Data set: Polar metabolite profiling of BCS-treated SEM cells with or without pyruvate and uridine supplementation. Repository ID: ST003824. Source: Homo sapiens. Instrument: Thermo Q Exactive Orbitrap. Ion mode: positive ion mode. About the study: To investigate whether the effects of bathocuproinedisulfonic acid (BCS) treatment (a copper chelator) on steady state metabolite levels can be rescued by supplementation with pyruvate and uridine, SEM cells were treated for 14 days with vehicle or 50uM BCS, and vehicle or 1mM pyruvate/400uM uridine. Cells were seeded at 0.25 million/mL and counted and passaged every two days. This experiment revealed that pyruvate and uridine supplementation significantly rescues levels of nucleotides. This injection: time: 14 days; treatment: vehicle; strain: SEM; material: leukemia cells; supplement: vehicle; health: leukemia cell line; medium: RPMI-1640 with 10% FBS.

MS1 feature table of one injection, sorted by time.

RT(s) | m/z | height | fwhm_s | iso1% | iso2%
622 | 390.062 | 5.6e4 | 46 | - | -
622 | 156.987 | 3.6e4 | 15 | - | -
622 | 159.157 | 3.4e4 | 21 | - | -
622 | 198.185 | 3.4e4 | 40 | - | -
624 | 235.092 | 1.3e5 | 14 | - | -
624 | 414.075 | 6.2e4 | 11 | - | -
625 | 209.003 | 1.6e5 | 11 | - | -
625 | 277.138 | 8.9e4 | 9 | - | -
625 | 347.165 | 6.3e4 | 11 | - | -
625 | 262.150 | 5.3e4 | 8 | - | -
625 | 130.122 | 4.3e4 | 104 | - | -
625 | 461.014 | 3.5e4 | 6 | - | -
627 | 252.992 | 8.3e4 | 14 | - | -
627 | 187.071 | 6.5e4 | 14 | - | -
627 | 274.974 | 5.4e4 | 11 | - | -
627 | 363.051 | 4.1e4 | 24 | - | -
627 | 296.043 | 3.8e4 | 17 | - | -
628 | 349.052 | 7.2e4 | 9 | - | -
628 | 597.998 | 6.4e4 | 26 | - | -
628 | 204.134 | 5.0e4 | 14 | - | -
628 | 137.045 | 3.5e4 | 11 | - | -
630 | 232.140 | 1.5e5 | 15 | - | -
630 | 268.102 | 4.6e4 | 15 | - | -
630 | 165.051 | 3.5e4 | 20 | - | -
631 | 221.076 | 2.2e5 | 15 | - | -
631 | 146.165 | 2.1e5 | 15 | - | -
631 | 89.107 | 1.3e5 | 26 | - | -
631 | 221.003 | 5.0e4 | 11 | - | -
631 | 243.058 | 4.2e4 | 8 | - | -
633 | 129.138 | 6.8e4 | 15 | - | -
633 | 243.964 | 4.8e4 | 14 | - | -
634 | 262.102 | 1.4e5 | 23 | - | -
634 | 142.026 | 8.6e4 | 15 | - | -
636 | 342.101 | 3.9e4 | 24 | - | -
636 | 279.179 | 3.9e4 | 57 | - | -
638 | 149.063 | 1.2e5 | 12 | - | -
638 | 170.057 | 1.2e5 | 12 | - | -
638 | 261.120 | 9.6e4 | 18 | - | -
638 | 307.025 | 8.3e4 | 14 | - | -
638 | 250.050 | 6.7e4 | 26 | - | -
638 | 164.084 | 6.7e4 | 34 | - | -
638 | 70.065 | 5.9e4 | 15 | - | -
638 | 385.001 | 4.9e4 | 12 | - | -
638 | 333.065 | 3.4e4 | 8 | - | -
639 | 232.042 | 5.7e5 | 14 | 6 | -
639 | 281.029 | 3.7e5 | 9 | - | -
639 | 335.072 | 3.5e5 | 11 | 10 | -
639 | 248.087 | 2.4e5 | 12 | - | -
639 | 214.032 | 2.0e5 | 15 | - | -
639 | 186.077 | 1.7e5 | 14 | - | -
639 | 118.079 | 1.5e5 | 37 | - | -
639 | 270.147 | 1.5e5 | 40 | - | -
639 | 383.114 | 1.4e5 | 9 | - | -
639 | 184.081 | 1.3e5 | 14 | - | -
639 | 245.112 | 1.3e5 | 9 | - | -
639 | 233.026 | 1.1e5 | 12 | - | -
639 | 319.159 | 1.1e5 | 9 | - | -
639 | 357.054 | 1.0e5 | 11 | - | -
639 | 347.056 | 8.3e4 | 24 | - | -
639 | 283.018 | 8.0e4 | 11 | - | -
639 | 110.071 | 7.8e4 | 21 | - | -
639 | 246.000 | 5.8e4 | 17 | - | -
639 | 297.002 | 5.5e4 | 9 | - | -
639 | 184.084 | 5.2e4 | 12 | - | -
639 | 402.031 | 4.9e4 | 12 | - | -
639 | 305.108 | 4.5e4 | 6 | - | -
639 | 156.042 | 3.4e4 | 11 | - | -
641 | 234.076 | 3.3e5 | 20 | - | -
641 | 290.145 | 2.9e5 | 11 | - | -
641 | 230.026 | 2.0e5 | 12 | - | -
641 | 184.065 | 1.9e5 | 12 | - | -
641 | 184.066 | 1.4e5 | 9 | - | -
641 | 475.093 | 1.3e5 | 11 | 22 | -
641 | 391.099 | 1.3e5 | 9 | - | -
641 | 185.070 | 8.0e4 | 12 | - | -
641 | 243.026 | 7.7e4 | 11 | - | -
641 | 868.129 | 6.6e4 | 11 | - | -
641 | 386.990 | 6.5e4 | 12 | - | -
641 | 134.027 | 6.1e4 | 8 | - | -
641 | 365.008 | 5.9e4 | 11 | - | -
641 | 354.037 | 5.5e4 | 15 | - | -
641 | 219.026 | 4.8e4 | 6 | - | -
641 | 198.097 | 4.3e4 | 9 | - | -
641 | 276.154 | 4.2e4 | 6 | - | -
641 | 184.007 | 4.0e4 | 9 | - | -
641 | 218.124 | 3.7e4 | 6 | - | -
641 | 232.014 | 3.6e4 | 9 | - | -
642 | 338.075 | 9.3e4 | 9 | - | -
642 | 285.093 | 8.7e4 | 17 | - | -
642 | 301.015 | 8.7e4 | 12 | - | -
642 | 387.068 | 7.6e4 | 9 | - | -
642 | 386.144 | 5.8e4 | 8 | - | -
642 | 184.138 | 3.9e4 | 6 | - | -
642 | 87.044 | 3.7e4 | 181 | - | -
642 | 134.044 | 3.6e4 | 9 | - | -
644 | 184.048 | 3.0e5 | 11 | - | -
644 | 262.139 | 1.0e5 | 14 | - | -
644 | 398.991 | 7.2e4 | 11 | - | -
644 | 337.060 | 5.7e4 | 8 | - | -
644 | 235.168 | 4.6e4 | 444 | - | -
644 | 193.158 | 4.5e4 | 360 | - | -
644 | 164.091 | 4.2e4 | 37 | - | -
644 | 289.052 | 3.5e4 | 20 | - | -
645 | 299.036 | 3.9e5 | 9 | 9 | -
645 | 315.010 | 8.8e4 | 9 | - | -
645 | 245.056 | 5.5e4 | 11 | - | -
645 | 294.081 | 4.2e4 | 15 | - | -
647 | 277.054 | 1.4e5 | 12 | - | -
647 | 304.160 | 7.3e4 | 12 | - | -
648 | 322.111 | 1.5e5 | 11 | - | -
648 | 142.948 | 1.3e5 | 15 | - | -
651 | 389.128 | 6.2e4 | 11 | - | -
651 | 309.039 | 5.5e4 | 41 | - | -
653 | 447.065 | 1.1e5 | 11 | - | -
653 | 324.057 | 6.5e4 | 11 | - | -
653 | 214.180 | 5.6e4 | 249 | - | -
654 | 252.992 | 4.4e5 | 11 | 6 | -
654 | 414.949 | 8.1e4 | 11 | - | -
654 | 261.071 | 4.5e4 | 6 | - | -
654 | 196.982 | 4.5e4 | 9 | - | -
654 | 436.930 | 4.0e4 | 6 | - | -
656 | 181.008 | 2.6e5 | 12 | - | -
656 | 482.995 | 1.4e5 | 9 | - | -
656 | 164.128 | 9.1e4 | 31 | - | -
656 | 268.966 | 8.5e4 | 11 | - | -
656 | 454.996 | 5.9e4 | 11 | - | -
656 | 340.085 | 5.4e4 | 17 | - | -
656 | 461.000 | 5.3e4 | 9 | - | -
656 | 276.154 | 4.9e4 | 11 | - | -
656 | 395.997 | 4.1e4 | 6 | - | -
657 | 246.984 | 3.0e5 | 11 | - | -
657 | 447.016 | 1.3e5 | 8 | - | -
657 | 205.081 | 1.2e5 | 11 | - | -
657 | 337.029 | 7.7e4 | 11 | - | -
657 | 468.998 | 7.3e4 | 8 | - | -
657 | 313.028 | 7.0e4 | 11 | - | -
657 | 254.086 | 6.8e4 | 11 | - | -
657 | 208.045 | 6.0e4 | 11 | - | -
657 | 392.967 | 5.9e4 | 9 | - | -
657 | 165.051 | 5.6e4 | 47 | - | -
657 | 489.083 | 5.4e4 | 15 | - | -
657 | 389.078 | 3.9e4 | 8 | - | -
657 | 241.066 | 3.8e4 | 12 | - | -
657 | 128.034 | 3.5e4 | 27 | - | -
657 | 97.076 | 3.5e4 | 107 | - | -
659 | 273.036 | 1.6e5 | 14 | - | -
659 | 442.061 | 1.6e5 | 9 | - | -
659 | 190.034 | 7.0e4 | 12 | - | -
659 | 225.071 | 6.8e4 | 12 | - | -
659 | 462.991 | 5.5e4 | 6 | - | -
659 | 260.196 | 5.4e4 | 14 | - | -
659 | 360.138 | 5.0e4 | 9 | - | -
659 | 725.919 | 4.1e4 | 14 | - | -
659 | 193.133 | 4.0e4 | 238 | - | -
659 | 313.065 | 3.5e4 | 9 | - | -
659 | 135.040 | 3.5e4 | 14 | - | -
660 | 365.080 | 9.6e4 | 14 | - | -
660 | 184.066 | 6.3e4 | 12 | - | -
660 | 611.019 | 4.7e4 | 17 | - | -
660 | 629.943 | 4.4e4 | 17 | - | -
660 | 212.105 | 4.1e4 | 21 | - | -
660 | 178.035 | 3.4e4 | 60 | - | -
660 | 216.017 | 3.4e4 | 20 | - | -
662 | 567.965 | 1.2e5 | 23 | - | -
662 | 628.945 | 6.5e4 | 17 | - | -
662 | 414.058 | 5.1e4 | 14 | - | -
662 | 775.943 | 4.1e4 | 18 | - | -
663 | 759.966 | 1.5e5 | 20 | 33 | -
663 | 753.961 | 1.0e5 | 17 | - | -
663 | 212.086 | 4.2e4 | 17 | - | -
663 | 649.925 | 3.7e4 | 27 | - | -
663 | 81.998 | 3.4e4 | 8 | - | -
665 | 589.041 | 1.6e5 | 15 | 21 | -
665 | 97.028 | 1.2e5 | 14 | - | -
665 | 746.093 | 1.0e5 | 11 | - | -
665 | 567.058 | 9.3e4 | 12 | - | -
665 | 97.027 | 6.1e4 | 15 | - | -
667 | 589.006 | 3.6e5 | 14 | 24 | 17
667 | 348.068 | 2.8e5 | 23 | 10 | -
667 | 627.943 | 2.6e5 | 18 | - | -
667 | 546.998 | 1.7e5 | 15 | 26 | -
667 | 551.951 | 1.6e5 | 27 | 24 | 21
667 | 911.998 | 7.1e4 | 12 | - | -
667 | 545.953 | 6.6e4 | 17 | - | -
667 | 183.101 | 5.7e4 | 467 | - | -
667 | 381.080 | 4.4e4 | 17 | - | -
667 | 368.262 | 3.4e4 | 119 | - | -
668 | 382.076 | 1.5e5 | 20 | - | -
668 | 97.991 | 8.5e4 | 60 | - | -
668 | 586.973 | 6.1e4 | 14 | - | -
668 | 525.028 | 3.9e4 | 12 | - | -
668 | 933.972 | 3.9e4 | 6 | - | -
670 | 191.066 | 1.3e5 | 23 | - | -
670 | 190.049 | 6.5e4 | 458 | - | -
671 | 391.042 | 2.4e5 | 14 | 15 | -
671 | 426.988 | 7.3e4 | 17 | - | -
671 | 266.087 | 5.2e4 | 55 | - | -
671 | 429.037 | 5.2e4 | 29 | - | -
671 | 137.059 | 3.9e4 | 40 | - | -
673 | 175.180 | 1.0e5 | 23 | - | -
